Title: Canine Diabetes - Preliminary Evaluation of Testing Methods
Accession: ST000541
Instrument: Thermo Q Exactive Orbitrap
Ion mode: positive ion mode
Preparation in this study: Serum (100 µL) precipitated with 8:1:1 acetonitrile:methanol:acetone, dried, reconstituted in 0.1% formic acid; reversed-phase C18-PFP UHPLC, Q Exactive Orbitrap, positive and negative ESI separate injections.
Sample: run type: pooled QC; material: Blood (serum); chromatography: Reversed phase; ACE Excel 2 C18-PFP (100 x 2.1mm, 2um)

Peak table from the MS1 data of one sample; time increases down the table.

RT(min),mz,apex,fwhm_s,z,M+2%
2.13,134.9867,2.1e5,16,-,-
2.13,161.9689,1.6e5,15,-,-
2.13,88.5248,1.3e5,15,-,-
2.13,142.9616,1.1e5,1,-,-
2.13,186.9560,1.0e5,15,-,-
2.15,104.1070,1.5e5,11,-,-
2.15,143.9585,1.3e5,17,-,-
2.15,146.9372,1.0e5,15,-,-
2.15,142.9617,1.1e5,3,-,-
2.15,97.9912,1.0e5,16,-,-
2.16,177.0139,1.7e5,3,-,-
2.17,212.9430,1.1e5,3,-,-
2.17,90.0060,4.0e5,1,-,-
2.17,120.5224,1.1e5,2,-,-
2.17,216.9851,1.4e5,3,-,-
2.17,225.0098,1.4e5,3,-,-
2.17,111.5210,1.1e5,2,-,-
2.17,100.0090,9.0e4,2,-,-
2.18,112.5156,3.3e5,3,-,-
2.18,250.9888,1.3e5,3,-,-
2.18,144.9811,1.1e5,1,-,-
2.18,131.0325,9.6e4,2,-,-
2.18,111.5171,6.6e5,3,-,-
2.18,108.0166,3.0e5,3,-,-
2.18,109.5000,2.7e5,2,-,-
2.18,202.9849,2.3e5,3,-,-
2.18,118.5055,2.0e5,3,-,-
2.18,208.9952,1.9e5,3,-,-
2.18,224.9714,1.8e5,2,-,-
2.18,220.9762,1.7e5,3,-,-
2.18,122.5290,1.3e5,3,-,-
2.18,210.9922,9.1e4,1,-,-
2.19,293.0649,1.3e5,3,-,-
2.19,226.0008,1.4e5,2,-,-
2.19,475.0603,9.6e4,1,-,-
2.19,334.9827,1.5e5,3,-,-
2.19,189.0358,1.4e5,4,-,-
2.19,239.0159,1.4e5,2,-,-
2.19,274.9862,1.4e5,7,-,-
2.20,85.0105,6.6e5,1,-,-
2.20,149.0091,3.7e5,5,-,-
2.20,208.0029,2.3e5,3,-,-
2.20,313.0613,1.2e5,1,-,-
2.20,333.0316,1.6e5,4,-,-
2.20,204.5403,2.1e5,4,-,-
2.20,154.0835,1.8e5,2,-,-
2.20,151.5080,1.3e5,3,-,-
2.20,135.0304,1.3e5,2,-,-
2.21,81.0002,5.0e5,6,-,-
2.21,290.0047,2.2e5,4,-,-
2.21,146.0156,1.6e5,4,-,-
2.21,287.0082,1.6e5,1,-,-
2.21,99.9951,1.4e5,2,-,-
2.21,163.0197,1.3e5,4,-,-
2.21,301.0034,7.2e5,4,-,-
2.21,150.5081,6.2e5,5,-,-
2.21,152.0045,5.4e5,4,-,-
2.21,147.0329,4.9e5,4,-,-
2.21,297.0110,4.0e5,4,-,-
2.21,373.0284,2.7e5,5,-,-
2.21,107.0031,1.5e5,3,-,-
2.21,141.0719,9.2e4,6,-,-
2.21,143.5202,6.4e5,4,-,-
2.21,300.0087,5.7e5,4,-,-
2.21,193.0192,1.8e5,5,-,-
2.22,96.0058,2.7e5,2,-,-
2.22,109.0316,2.0e5,3,-,-
2.22,144.5185,1.9e5,3,-,-
2.22,227.0762,7.7e5,2,-,-
2.22,267.0312,1.9e5,4,-,-
2.22,189.0187,1.8e5,2,-,-
2.22,88.0258,1.4e5,3,-,-
2.22,330.0420,6.9e5,4,-,-
2.22,134.0317,5.1e5,4,-,-
2.22,149.0265,4.2e5,3,-,-
2.22,381.0101,2.3e5,5,-,-
2.22,129.0548,2.1e5,11,-,-
2.22,192.0229,1.8e5,5,-,-
2.22,107.0614,1.6e5,3,-,-
2.23,331.0338,5.7e5,4,-,-
2.23,176.9662,5.0e5,5,-,-
2.23,303.0018,2.5e5,3,-,-
2.23,205.0368,2.4e5,3,-,-
2.23,288.0076,1.5e5,4,-,-
2.23,153.0031,1.4e5,1,-,-
2.23,290.9996,2.1e5,4,-,-
2.23,162.5336,3.4e5,2,-,-
2.23,89.0346,2.5e5,322,-,-
2.23,134.5327,1.6e5,3,-,-
2.24,119.0161,3.6e5,7,-,-
2.24,213.0163,2.3e5,3,-,-
2.24,251.0340,1.5e5,1,-,-
2.24,211.0377,1.1e5,4,-,-
2.24,319.0104,2.3e5,6,-,-
2.24,103.0213,3.5e5,30,-,-
2.24,102.0157,1.6e5,5,-,-
2.25,283.0336,3.3e5,3,-,-
2.25,405.0730,1.6e5,2,-,-
2.25,165.0155,1.5e5,3,-,-
2.25,244.9532,9.7e4,1,-,-
2.25,190.9916,9.0e4,2,-,-
2.25,193.0105,5.9e5,7,-,-
2.25,90.0061,5.0e5,2,-,-
2.25,202.9848,2.5e5,3,-,-
2.25,223.9741,1.9e5,3,-,-
2.25,226.0007,1.3e5,3,-,-
2.25,321.0069,1.1e5,5,-,-
2.26,70.0125,4.5e5,2,-,-
2.26,104.9233,2.4e5,2,-,-
2.26,122.5291,1.4e5,3,-,-
2.26,111.5171,6.8e5,4,-,-
2.26,185.0217,3.6e5,8,-,-
2.26,224.9714,1.6e5,3,-,-
2.26,239.0159,1.6e5,2,-,-
2.26,102.5119,1.5e5,1,-,-
2.26,111.0440,1.0e5,209,-,-
2.26,123.0250,9.2e4,1,-,-
2.26,100.0090,9.0e4,2,-,-
2.26,90.0060,4.5e5,2,-,-
2.26,109.4999,2.0e5,4,-,-
2.26,216.9850,1.5e5,2,-,-
2.26,221.9638,1.3e5,2,-,-
2.26,99.5131,9.0e4,2,-,-
2.27,112.5156,2.9e5,3,-,-
2.27,118.5057,1.9e5,3,-,-
2.27,210.9923,1.0e5,3,-,-
2.27,258.9707,9.0e4,2,-,-
2.27,108.0166,2.7e5,3,-,-
2.27,212.9431,1.1e5,3,-,-
2.27,120.5222,9.7e4,3,-,-
2.27,131.0324,1.7e5,3,-,-
2.27,127.0389,9.0e4,214,-,-
2.28,84.0808,1.7e5,4,-,-
2.29,129.0181,1.5e5,35,-,-
2.29,128.0704,9.8e4,217,-,-
2.29,104.1071,1.9e5,18,-,-
2.32,145.5126,1.3e5,35,-,-
2.42,83.0216,3.4e5,19,-,-
2.43,88.0757,1.8e5,68,-,-
2.46,143.0702,9.5e4,211,-,-
2.46,97.0284,1.6e5,14,-,-
2.47,82.0263,1.1e5,169,-,-
2.47,143.1619,1.1e5,3,-,-
2.47,164.1462,1.0e5,3,-,-
2.47,143.9585,1.5e5,215,-,-
2.47,95.1529,1.4e5,3,-,-
2.48,140.1519,2.5e5,4,-,-
2.48,223.9878,1.4e5,234,-,-
2.48,87.0263,1.7e5,17,-,-
2.48,144.1682,1.6e5,4,-,-
2.49,142.9617,1.3e5,18,-,-
2.49,135.9452,2.3e5,207,-,-
2.50,79.5195,1.8e5,15,-,-
2.50,146.9372,1.3e5,201,-,-
2.50,186.9805,2.1e5,229,-,-
2.51,160.1035,2.8e5,4,-,-
2.51,111.0391,1.2e5,12,-,-
2.51,154.0832,1.1e5,4,-,-
2.51,184.9851,5.2e5,232,-,-
2.51,81.0142,1.0e5,217,-,-
2.52,139.1187,2.2e5,4,-,-
2.52,113.0233,1.1e5,213,-,-
2.52,140.1260,2.6e5,4,-,-
2.52,100.9315,9.9e4,214,-,-
2.53,110.0086,1.7e5,220,-,-
2.53,97.0284,1.4e5,97,-,-
2.54,139.9632,3.6e5,220,-,-
2.54,97.9684,9.0e4,218,-,-
2.57,120.0767,1.2e5,203,-,-
2.62,142.9617,1.2e5,4,1,-
2.65,142.9615,1.2e5,2,-,-
2.65,141.9776,9.5e4,233,-,-
2.67,160.9721,1.1e5,215,-,-
2.67,129.0548,9.5e4,9,-,-
2.69,142.9616,1.2e5,5,-,-
2.76,142.9617,1.2e5,3,-,-
2.80,161.9689,1.8e5,213,-,-
2.80,142.9614,1.1e5,2,-,-
2.80,129.0546,9.4e4,14,-,-
2.83,139.0501,1.8e5,4,-,-
2.86,142.9617,1.1e5,5,-,-
2.95,142.9616,1.2e5,3,-,-
3.02,142.9618,1.2e5,21,-,-
3.02,128.0191,4.9e5,217,-,-
3.05,162.0071,2.2e5,205,-,-
3.05,139.9820,7.2e5,252,-,-
3.08,129.0545,1.0e5,7,-,-
3.13,157.9736,2.3e5,216,-,-
3.22,149.9401,1.1e5,215,-,-
3.31,129.0547,9.1e4,18,-,-
3.32,90.0197,9.9e4,211,-,-
3.33,88.5248,1.5e5,213,-,-
3.35,142.0956,6.9e5,5,1,-
3.35,165.0543,6.7e5,4,1,-
3.35,136.0755,4.5e5,4,1,-
3.35,210.0827,2.2e5,4,-,-
3.35,123.0439,1.5e5,8,-,-
3.35,204.0626,1.4e5,4,-,-
3.35,187.0975,2.3e5,4,-,-
3.35,129.0639,1.2e5,5,-,-
